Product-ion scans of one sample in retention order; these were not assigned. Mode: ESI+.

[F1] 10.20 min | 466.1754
(69.0810;2)
(83.1040;3)
(84.0761;3)
(102.0340;2)
(123.0300;5)
(143.0690;3)
(166.1690;4)
(166.9840;2)
(180.9541;6)
(182.2210;1)
(184.0800;2)
(201.9370;2)
(215.0630;1)
(230.9840;2)
(245.1130;2)
(268.8420;1)
(272.0980;2)
(284.9750;2)
(293.2371;1)
(328.9750;2)
(335.4040;3)
(337.0330;10)
(338.0591;11)
(343.3451;2)
(355.0531;5)
(356.0380;1)
(393.0300;26)
(393.9871;100)
(407.1071;2)
(411.1090;19)
(411.8710;2)
(414.3000;2)
(425.1110;2)
(431.3801;3)
(449.2300;2)
(450.1090;16)

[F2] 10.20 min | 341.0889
(54.9920;6)
(57.0510;5)
(57.9431;5)
(66.9190;2)
(69.0210;4)
(73.0181;51)
(80.9670;4)
(85.0200;4)
(90.9990;61)
(96.9850;3)
(98.9810;42)
(107.0490;2)
(109.1451;3)
(111.0400;3)
(113.0771;2)
(121.0960;4)
(122.9980;10)
(133.0350;23)
(137.0070;4)
(140.1130;6)
(161.0320;2)
(165.1230;7)
(171.1561;2)
(177.0511;100)
(183.0940;3)
(193.0891;3)
(197.0830;3)
(203.0831;2)
(209.0291;5)
(259.0070;2)
(268.9830;2)
(295.1990;5)
(305.0521;2)
(308.9761;2)
(313.1781;4)
(325.0040;25)

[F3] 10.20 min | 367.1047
(56.9311;3)
(58.9271;11)
(68.9950;3)
(81.0380;2)
(83.9800;4)
(84.9590;4)
(95.1140;3)
(102.0240;3)
(109.1051;3)
(117.0370;2)
(121.1250;2)
(123.1571;9)
(133.0220;2)
(137.1760;3)
(145.0800;2)
(162.9971;4)
(165.0300;4)
(189.1020;3)
(193.1041;4)
(202.1890;4)
(202.9590;100)
(209.0200;2)
(226.0011;4)
(237.1250;2)
(243.9980;12)
(247.0040;3)
(253.0700;3)
(279.1530;2)
(284.1750;2)
(284.9191;2)
(288.8090;2)
(293.1170;4)
(307.2310;4)
(321.1141;2)
(326.1370;6)
(349.0681;4)

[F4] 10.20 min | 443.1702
(69.0130;7)
(73.0140;11)
(80.9870;7)
(91.0191;7)
(97.0410;5)
(100.0970;4)
(102.1200;10)
(110.8531;5)
(119.1150;23)
(123.0940;20)
(133.0280;54)
(135.0411;5)
(137.0690;12)
(138.9721;5)
(143.0410;7)
(146.9391;11)
(148.9370;27)
(162.9520;6)
(165.1270;6)
(167.0300;24)
(176.9940;8)
(178.9830;6)
(181.0140;5)
(195.1541;8)
(196.9230;6)
(221.1660;70)
(237.0800;7)
(239.0670;100)
(255.0700;14)
(281.0280;5)
(284.9271;9)
(298.9970;25)
(355.0591;21)
(369.1200;7)
(383.2440;4)
(425.1130;7)

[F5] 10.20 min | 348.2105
(72.9120;2)
(81.0270;2)
(84.0321;7)
(95.0250;2)
(97.0470;2)
(99.0490;7)
(102.0460;2)
(109.1341;2)
(113.0741;13)
(120.0741;2)
(128.0440;3)
(139.0461;2)
(141.1690;2)
(144.9041;2)
(146.9371;2)
(169.0930;4)
(184.1230;100)
(191.0170;3)
(195.9860;1)
(203.0161;2)
(204.0680;2)
(215.0300;3)
(247.0051;2)
(247.9381;2)
(252.9630;2)
(268.8170;2)
(271.0150;2)
(274.1911;1)
(284.1620;2)
(288.2070;2)
(301.2490;1)
(302.1350;2)
(312.9240;2)
(329.9071;3)
(330.2680;4)
(331.2810;2)

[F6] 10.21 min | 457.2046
(81.0520;43)
(102.0760;71)
(119.0690;18)
(121.1121;26)
(123.0920;100)
(125.0440;17)
(132.9130;31)
(137.0410;50)
(138.0730;15)
(143.0050;26)
(164.9861;22)
(181.1681;18)
(184.1090;14)
(188.9560;19)
(193.2230;28)
(195.0660;19)
(200.0450;32)
(202.1231;26)
(203.1820;16)
(208.9361;22)
(211.1800;14)
(215.9680;14)
(221.1891;18)
(239.0201;15)
(245.9890;24)
(283.9980;30)
(291.2350;17)
(309.2180;18)
(311.2810;18)
(325.0251;18)
(327.1941;14)
(328.1740;16)
(335.1370;17)
(357.2000;18)
(382.9290;19)
(385.1000;14)

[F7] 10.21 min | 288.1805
(54.9380;11)
(56.9640;28)
(57.9170;14)
(66.8820;11)
(68.9960;15)
(73.9491;84)
(83.0651;25)
(85.0320;71)
(98.9860;18)
(109.1371;17)
(113.0621;17)
(123.0850;53)
(124.1031;12)
(140.9640;18)
(143.0270;18)
(147.0400;100)
(152.9020;20)
(156.1340;19)
(162.0310;14)
(165.0201;60)
(168.8010;11)
(169.1480;16)
(197.1380;24)
(202.1140;11)
(203.1211;11)
(214.1611;14)
(216.0580;11)
(225.1150;24)
(228.1210;16)
(231.1141;22)
(234.9420;15)
(246.0010;15)
(253.0861;24)
(260.0261;17)
(270.1770;28)
(271.0620;17)

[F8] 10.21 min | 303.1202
(57.0601;38)
(57.9360;34)
(71.0141;19)
(81.0951;54)
(83.0560;19)
(84.0510;44)
(84.9900;24)
(99.0940;87)
(100.0600;39)
(103.0811;33)
(104.9940;71)
(119.0780;20)
(121.0210;100)
(123.1380;86)
(124.0780;37)
(133.1230;55)
(137.1270;19)
(143.0081;35)
(145.0300;31)
(159.0570;19)
(161.0030;19)
(162.9111;25)
(164.9850;27)
(171.0540;33)
(183.9931;20)
(202.1130;76)
(203.0750;39)
(208.9910;67)
(225.0220;26)
(239.0600;19)
(243.0300;25)
(247.2280;25)
(257.1490;35)
(258.2000;23)
(275.0860;23)
(285.0970;91)

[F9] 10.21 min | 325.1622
(57.0191;47)
(59.0700;20)
(68.9790;25)
(70.9980;19)
(81.1060;35)
(83.0590;25)
(84.9761;25)
(95.1040;32)
(97.0420;26)
(98.9810;26)
(101.0181;19)
(109.0060;42)
(111.0670;33)
(121.0590;38)
(123.0650;100)
(125.1111;22)
(132.9500;26)
(137.0981;33)
(145.1111;36)
(149.0471;26)
(150.9770;18)
(160.8970;22)
(177.1330;34)
(181.0821;18)
(192.8390;21)
(202.0091;32)
(202.9751;32)
(209.1590;18)
(237.0920;28)
(251.0960;78)
(261.1830;23)
(262.1140;23)
(265.0991;53)
(279.1430;17)
(289.2310;18)
(307.2561;33)

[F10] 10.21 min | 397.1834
(57.0301;4)
(81.0380;5)
(119.1020;8)
(121.0161;8)
(123.1480;15)
(125.0571;5)
(140.0220;4)
(144.8381;4)
(181.1841;6)
(182.8880;6)
(185.1260;5)
(193.1790;8)
(197.1420;6)
(203.0271;5)
(207.0700;5)
(211.1900;4)
(223.1300;5)
(226.9371;4)
(233.0780;4)
(237.0620;9)
(243.0330;4)
(265.1440;5)
(267.0600;4)
(276.9500;6)
(279.2001;5)
(309.2840;4)
(315.0750;7)
(323.1790;11)
(337.1350;4)
(343.2471;4)
(347.9590;6)
(351.1511;7)
(361.2260;5)
(369.1490;7)
(379.2211;10)
(397.1820;100)

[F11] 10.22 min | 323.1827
(57.0400;5)
(80.9740;6)
(95.0320;3)
(98.9400;12)
(109.1141;7)
(111.0840;4)
(121.0420;5)
(123.0240;10)
(131.1340;4)
(137.0791;4)
(139.1530;4)
(149.0170;7)
(160.9970;3)
(163.1960;3)
(165.1260;3)
(186.9580;3)
(191.1251;3)
(193.0431;3)
(197.0121;3)
(202.1501;5)
(223.2531;3)
(235.1120;3)
(240.9941;2)
(245.1790;5)
(249.1081;4)
(259.1091;4)
(262.8360;5)
(263.1600;4)
(264.9850;4)
(276.7890;3)
(277.2191;5)
(281.3031;3)
(287.1410;4)
(295.1460;5)
(305.1980;18)
(323.1810;100)

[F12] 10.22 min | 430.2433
(68.9110;5)
(80.9770;6)
(90.9930;4)
(99.0560;7)
(102.0690;4)
(107.0260;5)
(110.9760;3)
(117.1540;10)
(117.9880;4)
(119.0500;100)
(120.0171;32)
(123.1540;7)
(129.0710;3)
(133.0400;6)
(134.0601;8)
(135.0780;48)
(136.0440;11)
(143.0450;3)
(149.1501;3)
(155.9960;3)
(161.1271;3)
(162.8341;3)
(175.0930;3)
(202.1091;6)
(216.0831;5)
(217.0671;6)
(218.1781;4)
(263.1230;3)
(267.0110;3)
(282.3300;3)
(284.1220;4)
(291.1581;3)
(339.2901;3)
(362.0920;5)
(372.2061;4)
(414.2440;13)

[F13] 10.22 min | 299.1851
(54.9330;1)
(56.9561;2)
(69.0011;2)
(80.9940;1)
(82.9820;1)
(84.9890;2)
(107.0920;2)
(109.0900;1)
(111.0001;1)
(115.0201;1)
(117.0431;10)
(133.0600;1)
(135.0990;5)
(145.0591;1)
(163.0560;6)
(163.9850;5)
(165.0500;21)
(195.0161;2)
(253.0830;1)
(281.1060;100)
(283.0930;2)

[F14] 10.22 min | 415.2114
(73.0400;11)
(81.0070;6)
(84.0381;5)
(84.9471;3)
(87.9801;3)
(91.0261;6)
(95.0031;3)
(98.9001;7)
(102.0880;5)
(111.0560;7)
(115.0370;4)
(119.0900;100)
(120.0490;54)
(123.1570;42)
(129.1201;4)
(133.1610;4)
(137.1481;3)
(142.0030;3)
(145.0871;8)
(159.0821;5)
(162.0040;4)
(166.0191;4)
(176.1590;3)
(202.1131;66)
(216.1501;80)
(227.9541;6)
(241.8170;6)
(242.2140;3)
(244.9101;3)
(284.1380;8)
(298.1681;5)
(345.1740;5)
(345.9911;11)
(388.1350;3)
(398.0291;4)
(398.3671;7)

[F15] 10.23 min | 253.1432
(54.9350;16)
(56.9790;75)
(69.0190;18)
(81.0320;27)
(83.0191;20)
(93.1160;15)
(95.0521;38)
(97.0950;23)
(98.9211;73)
(105.0100;18)
(109.0180;33)
(119.1321;16)
(121.0291;38)
(123.0940;38)
(133.1200;22)
(135.0200;24)
(137.0551;20)
(141.0031;48)
(145.0691;16)
(146.9590;15)
(149.0480;17)
(151.0920;26)
(154.9910;19)
(157.0240;20)
(159.1241;27)
(171.1350;16)
(175.0621;18)
(177.1280;17)
(179.1610;45)
(182.1451;50)
(195.0810;23)
(197.1940;100)
(207.1130;29)
(211.0980;30)
(225.2000;56)
(235.1010;45)

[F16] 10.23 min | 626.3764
(73.0251;16)
(83.9980;8)
(91.1010;8)
(148.9170;24)
(166.9610;38)
(168.0311;13)
(168.8130;8)
(202.0491;34)
(221.0470;80)
(222.1231;26)
(223.0021;34)
(225.0641;77)
(226.0341;15)
(227.0450;61)
(228.0980;8)
(229.0440;14)
(239.0480;100)
(240.2070;16)
(240.9971;59)
(285.0110;16)
(294.8670;28)
(295.1891;29)
(296.1530;31)
(297.1021;75)
(298.9890;49)
(300.0350;17)
(300.9650;26)
(301.2670;12)
(369.1970;18)
(370.1550;14)
(371.0830;25)
(371.4400;15)
(425.7321;9)
(485.2450;11)
(526.2341;10)
(608.2150;8)

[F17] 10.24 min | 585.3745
(80.9820;12)
(84.0570;11)
(95.0160;7)
(102.0830;68)
(123.0741;50)
(124.0571;10)
(166.0961;14)
(184.1020;56)
(185.1361;13)
(193.0060;6)
(202.1190;64)
(216.0700;80)
(217.1600;7)
(228.0800;12)
(263.1720;9)
(284.1421;100)
(284.6861;9)
(286.0030;11)
(293.2250;8)
(302.1530;18)
(325.9971;6)
(340.9930;7)
(371.2800;73)
(385.2740;38)
(386.1530;7)
(397.1651;11)
(402.0770;7)
(451.2861;8)
(467.1580;8)
(478.0611;10)
(485.3300;38)
(513.7070;6)
(527.0450;8)
(529.0670;6)
(538.1930;6)
(579.1510;6)

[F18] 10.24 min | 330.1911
(54.9910;9)
(56.9411;20)
(57.9240;11)
(69.0410;11)
(72.0501;13)
(74.0030;21)
(81.1030;33)
(84.0790;18)
(85.0021;32)
(86.0490;18)
(91.0760;57)
(95.0340;21)
(97.0690;14)
(98.9641;25)
(101.9940;20)
(109.0300;9)
(115.0220;100)
(121.1030;9)
(123.0820;97)
(138.1080;12)
(149.0280;34)
(164.8990;10)
(166.1310;12)
(169.1761;9)
(190.0730;23)
(195.1280;12)
(202.1230;12)
(203.0570;9)
(221.2660;11)
(223.0120;14)
(241.0221;13)
(249.0290;17)
(256.0081;13)
(277.0410;16)
(295.3000;9)
(312.1201;9)

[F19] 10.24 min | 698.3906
(72.9430;17)
(84.0160;5)
(91.0510;5)
(110.9320;3)
(119.1041;14)
(123.1330;10)
(123.9840;4)
(149.0381;30)
(167.0090;28)
(221.1330;67)
(222.8100;3)
(225.0170;78)
(227.0120;13)
(239.0851;100)
(281.0870;10)
(283.9061;3)
(284.2731;5)
(285.0410;3)
(294.7520;3)
(295.1540;65)
(299.1000;73)
(313.0370;16)
(354.9580;8)
(355.2780;4)
(369.1211;44)
(414.9340;3)
(420.8680;3)
(458.2950;3)
(464.4771;3)
(482.1721;3)
(498.1460;15)
(498.6030;5)
(524.1250;5)
(558.3260;7)
(564.3730;6)
(598.2631;22)

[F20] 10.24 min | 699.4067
(73.0350;21)
(84.1110;22)
(91.0110;9)
(103.0620;9)
(149.0201;36)
(150.0750;11)
(167.0350;29)
(167.8631;9)
(202.0170;43)
(216.1181;60)
(221.0661;85)
(222.0750;45)
(225.1070;100)
(225.9060;39)
(226.2880;12)
(226.9431;13)
(239.0290;92)
(240.0211;62)
(280.9290;12)
(284.2150;57)
(285.0461;19)
(295.0521;55)
(296.0691;29)
(298.1360;35)
(299.0770;66)
(300.0700;54)
(314.1060;13)
(365.1540;10)
(367.1900;9)
(369.0270;38)
(370.1161;27)
(416.1370;9)
(485.2100;47)
(499.2401;30)
(559.2910;9)
(599.3290;21)

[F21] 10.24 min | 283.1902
(88.0721;38)
(142.0331;100)

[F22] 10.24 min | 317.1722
(56.9120;9)
(66.9031;7)
(70.9590;7)
(81.0380;18)
(84.9870;50)
(85.9451;9)
(95.0021;12)
(98.9531;8)
(102.0150;38)
(102.9930;17)
(105.0131;8)
(109.0301;12)
(111.0100;10)
(115.1180;9)
(120.9660;12)
(124.1460;15)
(128.9910;11)
(135.0150;14)
(143.1531;15)
(158.9830;17)
(163.0920;7)
(164.9730;8)
(176.1720;25)
(177.0500;16)
(185.1261;15)
(187.1990;9)
(201.8881;8)
(216.0890;49)
(217.1830;100)
(243.1820;13)
(253.2020;9)
(261.1310;11)
(271.1010;30)
(285.1501;8)
(289.2060;12)
(299.0040;12)

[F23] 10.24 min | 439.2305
(84.0900;2)
(97.0580;3)
(101.9680;3)
(104.9251;2)
(121.0190;10)
(123.0130;9)
(133.1150;3)
(176.7981;2)
(192.8760;3)
(197.1190;3)
(202.1180;7)
(225.0441;11)
(227.1210;3)
(241.1140;8)
(249.1340;2)
(251.0440;3)
(267.0291;3)
(280.9810;2)
(284.8251;2)
(286.2350;2)
(308.0680;2)
(309.1060;3)
(323.0790;2)
(327.2941;3)
(339.3040;2)
(345.0410;5)
(348.1731;2)
(351.2160;3)
(379.0211;3)
(379.4290;4)
(381.2620;3)
(383.0941;3)
(403.4890;2)
(421.1060;12)
(421.4880;3)
(439.2361;100)

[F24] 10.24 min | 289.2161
(57.0681;14)
(81.0641;19)
(83.0101;10)
(85.0141;12)
(95.0770;19)
(97.0430;32)
(99.0400;58)
(104.9911;10)
(107.0780;11)
(109.0981;33)
(111.0890;10)
(119.0551;10)
(121.0850;25)
(123.1240;21)
(133.0140;17)
(135.0641;13)
(137.0550;15)
(145.0800;22)
(147.9901;100)
(148.9950;12)
(159.0860;14)
(162.9731;11)
(164.9910;16)
(165.9760;46)
(167.0670;10)
(173.1850;12)
(197.0611;14)
(201.1431;15)
(203.0940;14)
(211.0791;11)
(214.9991;17)
(229.1010;25)
(243.1930;10)
(253.1570;17)
(261.1220;11)
(271.1050;36)

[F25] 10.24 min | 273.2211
(56.9440;23)
(57.9390;38)
(68.9770;10)
(71.0620;8)
(83.1040;10)
(95.1201;17)
(99.9910;11)
(104.0200;10)
(109.0690;14)
(114.8930;20)
(123.0721;21)
(123.9631;9)
(125.0370;7)
(130.0871;10)
(135.0220;8)
(138.9890;8)
(140.1240;14)
(143.0730;7)
(145.1450;9)
(149.0480;15)
(151.0880;8)
(154.1240;8)
(157.0830;7)
(166.9800;8)
(185.1151;7)
(195.0490;100)
(198.0881;11)
(199.0941;8)
(200.9520;17)
(208.0720;8)
(209.0120;7)
(228.0431;7)
(237.1260;11)
(253.9660;19)
(254.3040;29)
(255.1560;30)

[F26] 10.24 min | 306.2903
(54.9321;14)
(57.0630;4)
(69.0261;4)
(71.9621;3)
(73.0171;7)
(81.0520;5)
(82.9870;3)
(84.0541;9)
(85.0220;6)
(94.9760;7)
(97.0260;5)
(99.0270;100)
(105.0090;4)
(113.0070;12)
(121.0740;3)
(122.0890;4)
(123.0591;10)
(125.0660;15)
(137.9141;4)
(145.1520;5)
(158.9790;4)
(164.0341;23)
(164.9751;17)
(170.9560;3)
(189.0150;8)
(197.0651;6)
(201.1021;4)
(217.8641;4)
(221.9880;4)
(228.1961;3)
(242.0580;4)
(245.0101;4)
(246.0570;4)
(264.3130;5)
(288.0150;6)
(288.9780;8)

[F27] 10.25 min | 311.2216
(56.9201;8)
(69.0421;5)
(71.0230;3)
(73.0490;17)
(80.9930;4)
(83.1100;5)
(85.0530;3)
(90.9621;19)
(97.1171;3)
(100.9600;3)
(107.1040;2)
(108.9850;4)
(111.1160;4)
(121.0820;3)
(123.0870;7)
(133.1021;2)
(135.0381;3)
(137.0350;3)
(138.9841;3)
(147.0020;10)
(165.0301;3)
(181.0981;4)
(193.0830;3)
(195.0740;2)
(209.1160;3)
(221.1160;73)
(223.0491;5)
(224.9620;48)
(227.0090;6)
(229.1271;3)
(236.9090;2)
(238.1960;3)
(239.0661;100)
(251.1500;7)
(282.9920;3)
(293.2661;7)

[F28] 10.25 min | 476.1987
(84.0510;26)
(90.9411;24)
(123.1090;62)
(133.0840;24)
(148.8610;52)
(151.0081;50)
(166.8920;52)
(168.0320;32)
(202.1070;64)
(221.1430;26)
(222.0410;55)
(223.1180;100)
(224.0610;49)
(225.0560;57)
(225.9191;89)
(226.9921;94)
(228.0030;42)
(239.1871;35)
(240.0320;80)
(241.1220;66)
(242.0931;52)
(284.7621;59)
(295.9800;36)
(296.3191;35)
(296.9320;41)
(298.1340;72)
(299.9471;51)
(301.0191;66)
(302.0210;44)
(334.7940;51)
(371.1190;28)
(372.0790;96)
(405.1051;44)
(407.4810;31)
(419.1411;47)
(461.2341;33)

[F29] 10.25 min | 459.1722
(72.9810;17)
(74.0280;13)
(81.0160;17)
(91.0690;32)
(119.0500;43)
(123.1561;65)
(133.1041;29)
(137.0050;12)
(145.0511;14)
(146.9190;11)
(149.0930;50)
(149.9971;22)
(158.9131;27)
(163.1200;15)
(166.9970;61)
(167.9230;13)
(202.0750;28)
(216.0790;100)
(221.0941;31)
(222.0721;40)
(225.0630;80)
(225.9901;46)
(227.0101;19)
(228.0721;13)
(239.0341;67)
(239.9830;25)
(246.1371;87)
(282.0110;11)
(295.2080;11)
(296.0901;15)
(298.9570;49)
(300.0060;58)
(319.9440;12)
(328.0161;12)
(360.1280;39)
(370.3360;13)

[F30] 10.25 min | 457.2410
(81.0130;14)
(86.0700;13)
(102.0850;59)
(119.0140;43)
(121.0791;35)
(123.0140;100)
(124.0790;12)
(133.0140;36)
(135.0660;18)
(137.0500;57)
(177.1190;13)
(180.9450;21)
(183.9710;13)
(192.9880;13)
(195.1170;12)
(200.1360;25)
(202.1341;50)
(211.1261;25)
(234.8091;14)
(253.0850;13)
(257.1400;14)
(265.1230;23)
(267.1180;17)
(285.1960;25)
(325.1351;27)
(327.1631;21)
(328.1660;16)
(335.2631;41)
(339.1480;16)
(353.0930;12)
(369.3521;14)
(371.1420;26)
(394.8351;14)
(397.2440;16)
(421.1851;13)
(439.1990;16)

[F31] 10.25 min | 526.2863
(81.0200;5)
(83.9500;15)
(97.0150;3)
(99.0610;3)
(100.1360;6)
(102.1090;73)
(123.1541;29)
(128.1340;7)
(162.0271;3)
(166.1390;8)
(184.1700;33)
(202.0701;26)
(225.0621;6)
(234.1900;6)
(245.1370;6)
(284.1520;6)
(285.1041;13)
(297.8410;3)
(302.2140;11)
(325.7941;24)
(334.7210;31)
(347.6651;5)
(367.0930;4)
(375.7791;100)
(384.7890;8)
(385.2470;10)
(402.1971;4)
(406.4430;4)
(426.2180;9)
(434.7480;4)
(456.3240;14)
(467.2690;6)
(467.6870;3)
(476.0390;3)
(476.4180;67)
(485.2940;17)

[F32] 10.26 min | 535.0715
(61.9590;100)
(84.0330;15)
(102.1070;37)
(123.0610;36)
(124.0201;9)
(148.9230;13)
(166.8540;11)
(188.0790;10)
(189.0630;8)
(202.1640;28)
(220.9801;15)
(223.0810;21)
(225.0270;19)
(238.9950;16)
(241.0401;23)
(284.0360;17)
(284.9740;8)
(301.1530;21)
(302.0630;12)
(305.7990;10)
(325.8000;23)
(329.0940;10)
(334.7461;26)
(348.8170;14)
(370.1040;11)
(394.3220;8)
(439.6551;57)
(440.1040;18)
(445.7870;10)
(474.9420;9)
(476.3030;9)
(485.1870;14)
(517.0041;17)
(517.3250;22)
(517.8480;12)
(518.3240;8)

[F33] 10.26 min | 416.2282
(70.9941;6)
(73.0090;8)
(74.0090;4)
(85.0830;5)
(90.9980;6)
(96.9460;3)
(99.0280;7)
(100.1331;4)
(102.0760;4)
(107.1071;3)
(111.0691;5)
(119.1500;100)
(120.0720;54)
(123.0940;38)
(128.9891;3)
(133.0810;4)
(136.0531;3)
(144.9691;4)
(146.8470;4)
(148.9851;3)
(159.0020;10)
(161.9280;4)
(175.9620;11)
(193.1470;3)
(202.1030;57)
(216.1151;63)
(242.0920;4)
(255.1570;5)
(256.2761;3)
(284.0530;6)
(317.3700;4)
(328.0760;4)
(345.0230;5)
(345.3250;6)
(345.9390;9)
(398.1141;5)

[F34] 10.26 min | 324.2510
(56.9090;4)
(58.9530;12)
(66.9860;2)
(68.9710;4)
(71.0111;2)
(81.0331;18)
(84.0580;8)
(87.0170;4)
(95.1320;6)
(98.9260;4)
(101.0510;7)
(102.1260;4)
(109.0940;5)
(113.0050;3)
(114.9731;4)
(123.1060;15)
(132.9570;2)
(145.0270;26)
(159.0390;4)
(160.9010;2)
(192.1291;3)
(201.1531;3)
(202.1270;20)
(209.9411;3)
(232.2160;2)
(234.2221;2)
(236.2121;3)
(240.0431;2)
(250.2390;100)
(261.1681;4)
(262.3130;3)
(264.0790;4)
(282.0770;3)
(284.0810;2)
(289.3470;3)
(306.1490;8)

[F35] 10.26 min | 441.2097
(57.9790;3)
(81.0240;3)
(83.9530;5)
(98.9751;100)
(102.1121;8)
(109.0431;3)
(119.0230;7)
(123.1301;29)
(127.0130;3)
(133.1580;4)
(135.0901;3)
(137.0731;3)
(140.0990;3)
(142.9511;3)
(163.0221;3)
(168.1941;4)
(180.9970;6)
(184.0490;9)
(193.0751;6)
(195.1070;4)
(197.0240;3)
(199.1990;3)
(202.0661;10)
(203.0461;5)
(210.8981;3)
(237.0410;4)
(248.9461;3)
(285.2970;6)
(302.2121;3)
(309.0090;3)
(311.1570;4)
(341.1100;7)
(352.1310;33)
(367.0970;4)
(397.1740;3)
(423.1601;7)

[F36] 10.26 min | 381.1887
(56.9981;29)
(81.0000;36)
(85.0870;27)
(95.0620;42)
(102.0460;22)
(109.1050;37)
(114.8931;28)
(123.0560;100)
(124.1341;47)
(132.9450;33)
(142.9670;51)
(144.0890;26)
(165.0921;52)
(171.1740;30)
(179.1620;25)
(184.1021;31)
(189.0200;30)
(190.9111;23)
(192.9570;44)
(202.0481;51)
(203.0981;23)
(209.1091;38)
(216.1150;30)
(217.0870;59)
(219.0450;23)
(232.8951;25)
(237.0321;44)
(265.0961;31)
(285.1290;31)
(293.1111;31)
(307.1251;52)
(321.0760;48)
(345.1620;46)
(349.1800;25)
(362.9440;60)
(363.3150;47)

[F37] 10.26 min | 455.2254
(71.0080;21)
(86.0181;27)
(97.0551;18)
(101.0661;17)
(102.0400;42)
(103.1011;23)
(119.1181;91)
(123.0720;100)
(127.0291;19)
(137.0111;22)
(139.0711;17)
(148.9640;20)
(167.1310;25)
(177.1091;23)
(184.1420;43)
(195.0730;22)
(200.1590;24)
(202.2600;23)
(208.9921;39)
(210.9981;18)
(215.1720;21)
(231.0841;68)
(235.1820;18)
(251.2320;26)
(255.1040;22)
(267.2430;17)
(284.7430;17)
(305.1320;31)
(332.0251;19)
(365.1981;17)
(367.2470;27)
(381.0601;22)
(394.9990;18)
(412.0680;17)
(425.2720;17)
(437.1270;56)

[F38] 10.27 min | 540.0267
(69.0520;29)
(101.0940;24)
(112.9630;20)
(115.0160;31)
(123.0350;74)
(132.9730;20)
(135.1120;24)
(149.0670;26)
(169.0681;23)
(184.0531;30)
(196.0360;18)
(202.0890;48)
(210.1500;28)
(215.9630;20)
(223.0200;26)
(225.0711;31)
(284.1360;50)
(285.0921;47)
(299.0710;36)
(301.0551;100)
(326.0781;42)
(334.7321;29)
(375.8430;30)
(416.4050;23)
(419.2760;19)
(425.7531;19)
(437.1251;18)
(439.6510;20)
(443.7270;26)
(444.3611;29)
(468.9270;19)
(476.2941;27)
(479.9651;38)
(505.0381;19)
(522.2520;35)
(524.1091;19)

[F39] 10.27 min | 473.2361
(81.0981;16)
(97.0051;14)
(98.9810;16)
(102.1190;51)
(111.0700;14)
(118.8680;17)
(121.0081;16)
(123.0580;100)
(124.9741;14)
(127.0921;13)
(132.9741;22)
(134.9950;25)
(137.0140;39)
(140.9341;13)
(151.0391;19)
(193.0801;23)
(195.0331;29)
(197.0231;20)
(202.1731;19)
(210.9120;28)
(216.2391;18)
(237.0301;15)
(250.0780;14)
(255.1980;17)
(259.1051;14)
(284.9850;13)
(340.9550;15)
(373.1530;15)
(383.3130;14)
(385.1530;24)
(391.7660;13)
(399.1770;22)
(409.0800;18)
(413.1711;18)
(455.1390;25)
(455.5221;24)

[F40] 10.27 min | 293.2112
(56.9981;24)
(61.9551;6)
(69.0350;9)
(80.9660;22)
(82.9940;9)
(93.0430;9)
(95.0591;14)
(97.0440;7)
(99.0571;10)
(101.0451;100)
(102.0801;42)
(111.1190;9)
(123.0630;70)
(131.0670;6)
(133.0110;7)
(137.1240;7)
(143.0211;7)
(145.0721;26)
(147.0190;9)
(148.9560;17)
(154.9791;7)
(159.1180;8)
(161.0520;7)
(164.9340;14)
(193.1650;20)
(202.1310;45)
(205.1361;7)
(209.0691;8)
(218.2510;8)
(219.0880;15)
(229.1190;6)
(232.9680;6)
(235.1191;13)
(247.0841;9)
(257.3170;11)
(275.0591;17)

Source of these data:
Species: Homo sapiens
Mass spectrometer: Orbitrap Eclipse
Preparation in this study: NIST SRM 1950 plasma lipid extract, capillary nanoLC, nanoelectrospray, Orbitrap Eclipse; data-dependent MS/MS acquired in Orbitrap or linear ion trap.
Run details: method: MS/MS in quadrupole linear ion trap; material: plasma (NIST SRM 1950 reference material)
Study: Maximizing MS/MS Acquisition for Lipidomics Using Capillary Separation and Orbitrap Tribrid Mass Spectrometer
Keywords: lipidomics, nanoLC, tribrid instrument
Repository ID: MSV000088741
